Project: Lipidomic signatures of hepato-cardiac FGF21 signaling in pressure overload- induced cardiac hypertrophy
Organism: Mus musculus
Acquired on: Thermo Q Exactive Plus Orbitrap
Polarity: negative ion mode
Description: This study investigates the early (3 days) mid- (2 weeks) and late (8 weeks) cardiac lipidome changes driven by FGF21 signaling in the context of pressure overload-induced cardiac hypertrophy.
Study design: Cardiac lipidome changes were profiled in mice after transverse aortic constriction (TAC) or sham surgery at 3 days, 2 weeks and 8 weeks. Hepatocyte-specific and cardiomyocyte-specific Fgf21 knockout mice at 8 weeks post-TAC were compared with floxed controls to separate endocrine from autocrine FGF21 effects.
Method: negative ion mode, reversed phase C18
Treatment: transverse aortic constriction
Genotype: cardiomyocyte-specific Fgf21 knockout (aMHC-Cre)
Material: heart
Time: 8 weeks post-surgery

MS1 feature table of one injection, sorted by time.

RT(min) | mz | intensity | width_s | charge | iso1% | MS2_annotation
10.45 | 803.630 | 1.2e7 | 12 | 1 | 49 | SM 38:1;O2, C43H87N2O6P [M+HCOO]-
10.45 | 776.561 | 7.7e6 | 12 | 1 | 49 | C45H80NO7P [M-H]-
10.45 | 780.556 | 1.7e6 | 10 | 1 | 41 |
10.45 | 906.625 | 1.0e6 | 13 | - | - | PC 42:6, C50H88NO8P [M+HCOO]-
10.45 | 158.081 | 4.4e5 | 148 | - | - |
10.45 | 860.592 | 4.3e5 | 59 | 1 | 41 |
10.45 | 829.645 | 4.1e5 | 13 | 1 | 51 | SM 40:2;O2, C45H89N2O6P [M+HCOO]-
10.49 | 859.588 | 7.7e5 | 64 | - | - |
10.57 | 204.940 | 5.3e5 | 21 | - | - |
10.64 | 806.593 | 6.4e6 | 13 | 1 | 45 |
10.67 | 243.899 | 1.0e6 | 11 | - | - |
10.67 | 200.858 | 9.6e5 | 16 | - | - |
10.85 | 726.545 | 5.5e6 | 12 | 1 | 45 | C41H78NO7P [M-H]-
10.85 | 855.661 | 3.4e6 | 13 | 1 | 53 | SM 42:3;O2, C47H91N2O6P [M+HCOO]-
10.85 | 752.561 | 4.6e5 | 14 | 1 | 50 |
10.91 | 834.615 | 2.8e6 | 21 | - | - |
10.95 | 832.609 | 2.1e7 | 22 | 1 | 51 |
10.95 | 829.645 | 3.3e6 | 14 | 1 | 53 |
10.95 | 835.617 | 6.1e5 | 20 | - | - |
10.96 | 204.940 | 6.0e5 | 108 | - | - |
10.96 | 156.894 | 5.5e5 | 81 | - | - |
10.99 | 788.561 | 7.7e5 | 12 | 1 | 54 | C46H80NO7P [M-H]-
11.07 | 794.572 | 2.1e6 | 11 | 1 | 50 | PE 40:4, C45H82NO8P [M-H]-
11.12 | 158.081 | 4.1e5 | 103 | - | - |
11.15 | 610.542 | 9.9e5 | 9 | 1 | 40 |
11.16 | 818.572 | 1.4e6 | 11 | 1 | 51 |
11.40 | 858.624 | 2.1e6 | 17 | 1 | 52 | PC 38:2, C46H88NO8P [M+HCOO]-
11.40 | 718.540 | 1.3e6 | 13 | 1 | 45 | C39H77NO8P-
11.50 | 776.561 | 8.1e5 | 15 | - | - | C45H80NO7P [M-H]-
11.63 | 199.850 | 6.2e5 | 38 | - | - |
11.66 | 636.558 | 6.6e5 | 10 | 1 | 40 |
11.72 | 746.562 | 6.3e5 | 15 | 1 | 21 |
11.73 | 188.887 | 4.6e5 | 52 | - | - |
11.76 | 744.556 | 5.7e6 | 14 | 1 | 44 |
11.79 | 248.826 | 4.1e5 | 119 | - | - |
11.81 | 245.824 | 4.3e5 | 116 | - | - |
11.87 | 190.887 | 6.9e5 | 157 | - | - |
11.90 | 201.858 | 4.6e5 | 115 | - | - |
11.91 | 199.850 | 7.0e5 | 11 | - | - |
11.97 | 199.850 | 6.2e5 | 15 | - | - |
12.02 | 843.661 | 6.8e5 | 14 | 1 | 53 | SM 41:2;O2, C46H91N2O6P [M+HCOO]-
12.04 | 794.572 | 4.9e5 | 13 | 1 | 49 | PE 40:4, C45H82NO8P [M-H]-
12.08 | 817.645 | 4.1e6 | 15 | 1 | 49 |
12.16 | 770.571 | 8.6e5 | 12 | 1 | 49 | C43H82NO8P [M-H]-
12.16 | 160.891 | 6.7e5 | 213 | - | - |
12.16 | 159.893 | 6.4e5 | 211 | - | - |
12.24 | 187.888 | 4.8e5 | 212 | - | - |
12.25 | 243.899 | 3.1e6 | 80 | - | - |
12.31 | 199.850 | 6.7e5 | 9 | - | - |
12.34 | 188.887 | 4.9e5 | 48 | - | - |
12.35 | 158.892 | 4.2e5 | 192 | - | - |
12.36 | 245.895 | 1.2e6 | 79 | - | - |
12.36 | 162.892 | 9.3e5 | 213 | - | - |
12.36 | 156.894 | 5.8e5 | 103 | - | - |
12.37 | 199.850 | 7.3e5 | 4 | - | - |
12.37 | 336.856 | 5.9e5 | 114 | - | - |
12.44 | 199.850 | 6.4e5 | 23 | - | - |
12.50 | 846.624 | 4.1e5 | 32 | 1 | 56 | PC 37:1, C45H88NO8P [M+HCOO]-
12.54 | 246.824 | 1.1e6 | 116 | - | - |
12.54 | 243.824 | 7.5e5 | 113 | - | - |
12.55 | 200.858 | 2.0e6 | 116 | - | - |
12.55 | 240.825 | 6.6e5 | 117 | - | - |
12.56 | 242.823 | 4.3e5 | 117 | - | - |
12.60 | 828.592 | 1.6e6 | 12 | 1 | 53 |
12.61 | 843.660 | 1.7e6 | 19 | - | - | SM 41:2;O2, C46H91N2O6P [M+HCOO]-
12.61 | 778.576 | 1.1e6 | 14 | 1 | 50 |
12.61 | 859.588 | 5.0e5 | 15 | 1 | 66 |
12.62 | 802.577 | 1.2e7 | 13 | 1 | 53 | C47H82NO7P [M-H]-
12.66 | 844.664 | 8.6e5 | 19 | - | - |
12.72 | 334.856 | 4.3e5 | 112 | - | - |
12.73 | 156.894 | 5.7e5 | 28 | - | - |
12.75 | 161.884 | 4.7e5 | 214 | - | - |
12.86 | 242.906 | 9.9e5 | 113 | - | - |
12.86 | 244.823 | 7.4e5 | 119 | - | - |
12.86 | 199.850 | 6.7e5 | 17 | - | - |
12.91 | 188.887 | 4.7e5 | 16 | - | - |
13.01 | 244.897 | 4.2e6 | 17 | 1 | 4 |
13.01 | 198.903 | 1.8e6 | 15 | - | - |
13.02 | 243.899 | 9.1e6 | 12 | - | - |
13.02 | 245.895 | 3.6e6 | 13 | - | - |
13.02 | 325.185 | 2.1e6 | 68 | - | - |
13.02 | 702.545 | 2.0e6 | 7 | 1 | 45 |
13.02 | 217.878 | 5.6e5 | 25 | - | - |
13.02 | 247.892 | 4.8e5 | 13 | - | - |
13.06 | 780.592 | 5.6e5 | 6 | 1 | 52 |
13.12 | 728.561 | 3.5e6 | 6 | 1 | 43 |
13.12 | 650.574 | 8.4e5 | 4 | 1 | 41 |
13.15 | 158.081 | 6.3e5 | 25 | - | - |
13.17 | 857.676 | 5.4e7 | 6 | 1 | 53 | SM 42:2;O2, C47H93N2O6P [M+HCOO]-
13.17 | 778.576 | 9.9e6 | 4 | 1 | 52 | C45H82NO7P [M-H]-
13.17 | 874.666 | 1.4e6 | 6 | 1 | 56 |
13.17 | 797.644 | 6.3e5 | 6 | 1 | 22 |
13.17 | 847.647 | 4.8e5 | 6 | - | - |
13.17 | 971.653 | 4.5e5 | 6 | 1 | 66 |
13.18 | 804.592 | 3.0e6 | 6 | 1 | 51 |
13.18 | 762.601 | 1.8e6 | 7 | 1 | 50 |
13.18 | 745.611 | 1.6e6 | 7 | 1 | 34 |
13.18 | 729.616 | 9.4e5 | 11 | 1 | 47 |
13.18 | 725.642 | 7.2e5 | 7 | 1 | 42 |
13.18 | 843.593 | 6.5e5 | 16 | 1 | 63 |
13.18 | 581.527 | 5.7e5 | 14 | 1 | 28 |
13.18 | 797.656 | 5.5e5 | 6 | 1 | 63 |
13.18 | 1027.867 | 4.8e5 | 10 | 1 | 64 |
13.20 | 831.661 | 6.7e7 | 5 | 1 | 50 |
13.20 | 848.650 | 1.8e6 | 5 | 1 | 46 |
13.20 | 859.588 | 1.4e6 | 9 | 1 | 58 |
13.20 | 771.642 | 8.5e5 | 5 | 1 | 39 |
13.20 | 746.606 | 6.4e5 | 15 | 1 | 65 |
13.20 | 742.632 | 6.4e5 | 6 | 1 | 34 |
13.20 | 771.627 | 6.1e5 | 4 | 1 | 37 |
13.20 | 945.637 | 5.6e5 | 5 | 1 | 75 |
13.22 | 821.632 | 6.1e5 | 5 | 1 | 45 |
13.22 | 609.558 | 4.6e5 | 16 | 1 | 46 |
13.24 | 834.624 | 1.5e6 | 7 | 1 | 51 |
13.26 | 860.639 | 2.8e6 | 7 | 1 | 55 |
13.26 | 178.858 | 4.3e5 | 18 | - | - |
13.28 | 780.592 | 2.2e6 | 4 | 1 | 47 |
13.29 | 754.576 | 5.8e6 | 4 | 1 | 49 |
13.33 | 846.603 | 5.3e5 | 4 | 1 | 46 |
13.36 | 638.574 | 6.4e6 | 4 | 1 | 43 |
13.36 | 655.564 | 1.8e6 | 4 | 1 | 40 |
13.38 | 746.572 | 9.2e5 | 5 | 1 | 41 |
13.40 | 772.587 | 2.6e6 | 6 | 1 | 49 | PE 38:1, C43H84NO8P [M-H]-
13.40 | 854.674 | 9.6e5 | 4 | - | - |
13.40 | 200.858 | 9.1e5 | 17 | - | - |
13.40 | 756.592 | 6.0e5 | 5 | 1 | 42 |
13.45 | 690.605 | 5.6e6 | 5 | 1 | 43 |
13.45 | 828.658 | 2.3e6 | 5 | 1 | 54 |
13.45 | 707.595 | 1.6e6 | 3 | 1 | 48 |
13.45 | 845.648 | 7.9e5 | 4 | - | - |
13.45 | 860.697 | 6.6e5 | 6 | 1 | 23 |
13.45 | 804.581 | 6.1e5 | 3 | 1 | 43 |
13.46 | 664.589 | 6.6e6 | 5 | 1 | 44 | C41H78NO5-
13.46 | 243.899 | 5.9e6 | 11 | - | - |
13.46 | 245.895 | 2.2e6 | 11 | - | - |
13.46 | 681.579 | 1.9e6 | 5 | 1 | 40 |
13.46 | 833.677 | 1.3e6 | 5 | 1 | 52 |
13.46 | 244.897 | 1.3e6 | 10 | 1 | 11 |
13.46 | 198.903 | 4.8e5 | 10 | - | - |
13.46 | 886.655 | 4.3e5 | 6 | 1 | 56 | PC 40:2, C48H92NO8P [M+HCOO]-
13.46 | 778.566 | 4.2e5 | 3 | - | - |
13.50 | 822.603 | 6.9e5 | 4 | 1 | 47 | PE 42:4, C47H86NO8P [M-H]-
13.52 | 871.692 | 8.7e5 | 4 | 1 | 51 | SM 43:2;O2, C48H95N2O6P [M+HCOO]-
13.53 | 785.658 | 4.1e5 | 6 | 1 | 45 |
13.55 | 845.676 | 2.8e7 | 5 | 1 | 53 |
13.55 | 862.666 | 1.5e6 | 6 | 1 | 49 |
13.55 | 835.648 | 4.7e5 | 5 | 1 | 40 |
13.55 | 959.653 | 4.2e5 | 6 | 1 | 73 |
13.58 | 856.623 | 1.0e6 | 4 | 1 | 54 |
13.61 | 830.608 | 9.5e5 | 4 | 1 | 54 |
13.61 | 806.608 | 5.4e5 | 4 | 1 | 56 |
13.68 | 678.605 | 4.4e5 | 4 | - | - | C42H80NO5-
13.69 | 652.589 | 1.8e6 | 4 | 1 | 47 |
13.69 | 669.580 | 6.0e5 | 4 | 1 | 40 |
13.71 | 730.577 | 8.7e5 | 5 | 1 | 42 |
13.71 | 756.592 | 8.1e5 | 8 | 1 | 50 |
13.72 | 246.824 | 5.1e5 | 16 | - | - |
13.74 | 244.897 | 2.1e6 | 13 | 1 | 7 |
13.74 | 842.674 | 1.4e6 | 5 | 1 | 54 |
13.75 | 198.903 | 8.4e5 | 13 | - | - |
13.78 | 678.605 | 4.5e6 | 4 | 1 | 44 |
13.78 | 695.595 | 1.4e6 | 4 | 1 | 41 |
13.79 | 243.899 | 7.9e6 | 14 | - | - |
13.79 | 245.895 | 3.0e6 | 14 | - | - |
13.79 | 247.892 | 4.3e5 | 14 | - | - |
13.79 | 847.692 | 4.1e5 | 5 | 1 | 50 |
13.79 | 217.878 | 4.1e5 | 13 | - | - |
13.85 | 859.692 | 2.3e7 | 5 | 1 | 53 |
13.85 | 876.682 | 1.3e6 | 7 | 1 | 57 |
13.85 | 762.601 | 4.7e5 | 7 | - | - |
13.85 | 973.669 | 4.7e5 | 7 | 1 | 57 |
13.85 | 849.664 | 4.1e5 | 6 | 1 | 41 |
13.96 | 692.621 | 1.0e7 | 4 | 1 | 44 |
13.96 | 709.611 | 3.1e6 | 4 | 1 | 43 |
13.96 | 806.598 | 7.0e5 | 4 | 1 | 69 |
13.96 | 682.591 | 5.2e5 | 4 | - | - |
13.98 | 158.974 | 1.9e6 | 83 | - | - |
13.98 | 204.940 | 7.2e5 | 110 | - | - |
13.98 | 202.939 | 5.9e5 | 62 | - | - |
13.98 | 201.940 | 5.3e5 | 85 | - | - |
13.99 | 666.605 | 1.2e7 | 4 | 1 | 45 |
13.99 | 683.595 | 3.3e6 | 4 | 1 | 39 |
13.99 | 780.582 | 7.4e5 | 4 | 1 | 47 |
13.99 | 656.576 | 6.0e5 | 4 | 1 | 36 |
13.99 | 198.941 | 5.2e5 | 84 | - | - |
14.01 | 856.689 | 2.2e6 | 5 | 1 | 56 |
14.01 | 873.680 | 7.5e5 | 5 | 1 | 56 |
14.06 | 850.634 | 4.4e5 | 4 | 1 | 53 | PE 44:4, C49H90NO8P [M-H]-
14.08 | 692.621 | 4.4e6 | 4 | 1 | 47 |
14.08 | 709.611 | 1.5e6 | 4 | 1 | 45 |
14.11 | 325.185 | 2.2e6 | 14 | - | - |
14.12 | 190.887 | 5.7e5 | 95 | - | - |
14.15 | 873.708 | 8.9e5 | 6 | 1 | 57 |
14.22 | 243.824 | 4.1e5 | 48 | - | - |
14.27 | 680.621 | 6.6e6 | 4 | 1 | 45 |
14.27 | 697.611 | 1.8e6 | 3 | 1 | 43 |
14.30 | 1009.749 | 7.9e5 | 6 | 1 | 57 | C58H106O11P-
14.31 | 200.858 | 9.4e5 | 46 | - | - |
14.33 | 243.899 | 1.4e7 | 32 | - | - |
14.33 | 245.895 | 5.5e6 | 33 | - | - |
14.33 | 244.897 | 5.0e6 | 12 | 1 | 4 |
14.33 | 325.185 | 2.5e6 | 18 | - | - |
14.33 | 198.903 | 1.8e6 | 14 | - | - |
14.33 | 217.878 | 1.5e6 | 5 | - | - |
14.33 | 1028.770 | 1.2e6 | 5 | 1 | 64 |
14.33 | 171.884 | 8.3e5 | 5 | - | - |
14.33 | 247.892 | 7.3e5 | 29 | - | - |
14.33 | 190.858 | 6.2e5 | 5 | - | - |
14.33 | 216.880 | 5.6e5 | 7 | - | - |
14.33 | 219.875 | 4.6e5 | 5 | - | - |
14.33 | 199.850 | 4.2e5 | 23 | - | - |
14.38 | 246.824 | 5.5e5 | 54 | - | - |
14.51 | 188.887 | 4.1e5 | 89 | - | - |
14.53 | 204.940 | 7.2e5 | 15 | - | - |
14.55 | 694.636 | 8.1e6 | 3 | 1 | 48 |
14.55 | 711.627 | 2.6e6 | 3 | 1 | 43 |
14.55 | 808.614 | 6.6e5 | 3 | 1 | 54 |
14.55 | 684.607 | 4.4e5 | 3 | 1 | 49 |
14.61 | 174.860 | 4.8e5 | 33 | - | - |
14.72 | 243.899 | 1.2e7 | 5 | - | - |
14.72 | 245.895 | 4.9e6 | 5 | - | - |
14.72 | 244.897 | 2.8e6 | 5 | 1 | 8 |
14.72 | 180.858 | 1.9e6 | 10 | - | - |
14.72 | 178.858 | 1.3e6 | 10 | - | - |
14.72 | 177.859 | 1.2e6 | 11 | - | - |
14.72 | 174.860 | 1.1e6 | 10 | - | - |
14.72 | 212.849 | 1.0e6 | 10 | - | - |
14.72 | 217.878 | 9.6e5 | 5 | - | - |
14.72 | 198.903 | 9.4e5 | 5 | - | - |
14.72 | 209.849 | 7.4e5 | 8 | - | - |
14.72 | 207.878 | 7.1e5 | 5 | - | - |
14.72 | 216.880 | 6.7e5 | 5 | - | - |
14.72 | 179.859 | 6.7e5 | 11 | - | - |
14.72 | 182.861 | 6.6e5 | 11 | - | - |
14.72 | 247.892 | 6.1e5 | 5 | - | - |
14.72 | 171.884 | 6.0e5 | 5 | - | - |
14.72 | 210.848 | 5.9e5 | 11 | - | - |
14.72 | 182.856 | 5.7e5 | 11 | - | - |
14.72 | 190.858 | 5.5e5 | 5 | - | - |
14.72 | 206.850 | 5.2e5 | 11 | - | - |
14.72 | 176.858 | 5.0e5 | 6 | - | - |
14.72 | 204.878 | 4.5e5 | 6 | - | - |
14.72 | 205.877 | 4.4e5 | 7 | - | - |
14.78 | 1445.950 | 7.4e5 | 6 | 1 | 86 |
14.80 | 708.652 | 4.7e5 | 4 | 1 | 51 |
14.83 | 1495.966 | 5.2e6 | 5 | 1 | 87 |
14.84 | 747.480 | 4.4e5 | 4 | 2 | 94 |
14.94 | 325.185 | 2.4e6 | 27 | - | - |
14.94 | 243.899 | 4.5e5 | 6 | - | - |
14.95 | 1471.966 | 9.1e5 | 4 | 1 | 89 |
14.97 | 1421.951 | 5.9e5 | 5 | 1 | 74 |
15.02 | 1447.966 | 1.9e7 | 5 | 1 | 91 |
15.02 | 723.480 | 8.1e5 | 5 | 2 | 86 |
15.02 | 745.611 | 6.7e5 | 10 | 1 | 41 |
15.10 | 1473.981 | 1.4e6 | 6 | 1 | 83 |
15.10 | 1497.981 | 1.1e6 | 6 | 1 | 80 |
15.18 | 325.185 | 2.4e6 | 14 | - | - |
15.22 | 243.899 | 1.2e6 | 5 | - | - |
15.22 | 245.895 | 4.9e5 | 5 | - | - |
15.27 | 325.185 | 2.5e6 | 33 | - | - |
15.29 | 1449.982 | 5.4e6 | 6 | 1 | 85 |
15.34 | 1475.997 | 9.7e5 | 7 | 1 | 95 |
15.56 | 1451.997 | 1.1e6 | 7 | 1 | 83 |
15.82 | 325.185 | 2.7e6 | 7 | - | - |
15.82 | 204.940 | 6.5e5 | 18 | - | - |
15.90 | 325.185 | 2.5e6 | 5 | - | - |
16.01 | 243.899 | 1.2e7 | 9 | - | - |
16.01 | 245.895 | 4.6e6 | 8 | - | - |
16.01 | 244.897 | 3.2e6 | 8 | 1 | 6 |
16.01 | 198.903 | 1.2e6 | 9 | - | - |
16.01 | 217.878 | 1.2e6 | 7 | - | - |
16.01 | 172.097 | 1.0e6 | 227 | - | - |
16.01 | 174.860 | 9.5e5 | 21 | - | - |
16.01 | 177.859 | 8.7e5 | 14 | - | - |
16.01 | 190.858 | 7.8e5 | 7 | - | - |
16.01 | 212.849 | 7.8e5 | 25 | - | - |
16.01 | 195.810 | 7.5e5 | 7 | - | - |
16.01 | 171.884 | 6.8e5 | 7 | - | - |
16.01 | 207.878 | 6.4e5 | 7 | - | - |
16.01 | 200.858 | 5.8e5 | 26 | - | - |
16.01 | 216.880 | 5.7e5 | 10 | - | - |
16.01 | 182.861 | 5.6e5 | 14 | - | - |
16.01 | 179.859 | 5.3e5 | 19 | - | - |
16.01 | 192.855 | 5.2e5 | 7 | - | - |
16.01 | 209.849 | 4.6e5 | 21 | - | - |
16.01 | 206.850 | 4.2e5 | 59 | - | - |
16.01 | 170.832 | 4.2e5 | 7 | - | - |
16.03 | 180.859 | 1.3e6 | 26 | - | - |
16.03 | 178.858 | 1.0e6 | 19 | - | - |
16.03 | 247.892 | 5.6e5 | 10 | - | - |
16.03 | 210.848 | 5.0e5 | 39 | - | - |
16.03 | 182.856 | 4.2e5 | 14 | - | - |
16.12 | 325.185 | 2.8e6 | 11 | - | - |
16.19 | 325.185 | 3.1e6 | 11 | - | - |
16.33 | 177.859 | 8.0e5 | 50 | - | - |
16.34 | 197.807 | 1.1e6 | 24 | - | - |
16.34 | 195.810 | 8.2e5 | 163 | - | - |
16.34 | 199.804 | 5.3e5 | 23 | - | - |
16.45 | 325.185 | 3.4e6 | 13 | - | - |
16.45 | 745.611 | 8.4e5 | 4 | 1 | 42 |
16.45 | 729.617 | 6.1e5 | 5 | 1 | 50 |
16.52 | 198.941 | 4.5e5 | 101 | - | - |
16.59 | 325.185 | 3.0e6 | 6 | - | - |
16.69 | 325.185 | 3.7e6 | 4 | - | - |
16.72 | 325.185 | 3.1e6 | 5 | - | - |
16.86 | 325.185 | 3.5e6 | 5 | - | - |
16.91 | 325.185 | 3.3e6 | 9 | - | - |
17.04 | 177.859 | 6.7e5 | 119 | - | - |
17.50 | 325.185 | 3.8e6 | 33 | - | - |
18.30 | 297.153 | 1.8e6 | 122 | - | - | C16H25O3S-
18.50 | 265.148 | 6.0e5 | 130 | - | - |
18.80 | 265.148 | 7.4e5 | 19 | - | - |
18.82 | 325.185 | 5.8e6 | 83 | 1 | 19 |
18.82 | 311.169 | 4.5e6 | 139 | 1 | 18 | C17H27O3S-
18.82 | 339.200 | 3.3e6 | 106 | 1 | 18 |
18.82 | 297.153 | 2.2e6 | 37 | - | - | C16H25O3S-
18.82 | 762.601 | 7.3e5 | 94 | 1 | 48 |
18.85 | 311.164 | 6.5e5 | 99 | - | - |
18.94 | 158.081 | 1.2e6 | 272 | - | - |
18.98 | 231.931 | 5.4e5 | 6 | - | - |
18.98 | 187.941 | 4.7e5 | 6 | - | - |
19.09 | 201.940 | 7.7e5 | 17 | 1 | 4 |
19.11 | 204.940 | 1.2e6 | 16 | 1 | 3 |
19.11 | 202.939 | 8.5e5 | 18 | - | - |
19.11 | 198.941 | 7.9e5 | 15 | 1 | 4 |
19.11 | 206.942 | 4.7e5 | 17 | - | - |
19.14 | 158.885 | 4.4e5 | 28 | - | - |
19.14 | 155.886 | 4.1e5 | 15 | - | - |
19.17 | 161.884 | 6.9e5 | 57 | - | - |
19.17 | 159.884 | 4.7e5 | 19 | - | - |
19.17 | 192.889 | 4.7e5 | 38 | - | - |
19.27 | 186.887 | 4.1e5 | 34 | - | - |
19.35 | 189.888 | 4.2e5 | 37 | - | - |
19.37 | 155.886 | 4.1e5 | 9 | - | - |
19.41 | 159.884 | 4.2e5 | 5 | - | - |
19.74 | 192.889 | 4.1e5 | 3 | - | - |
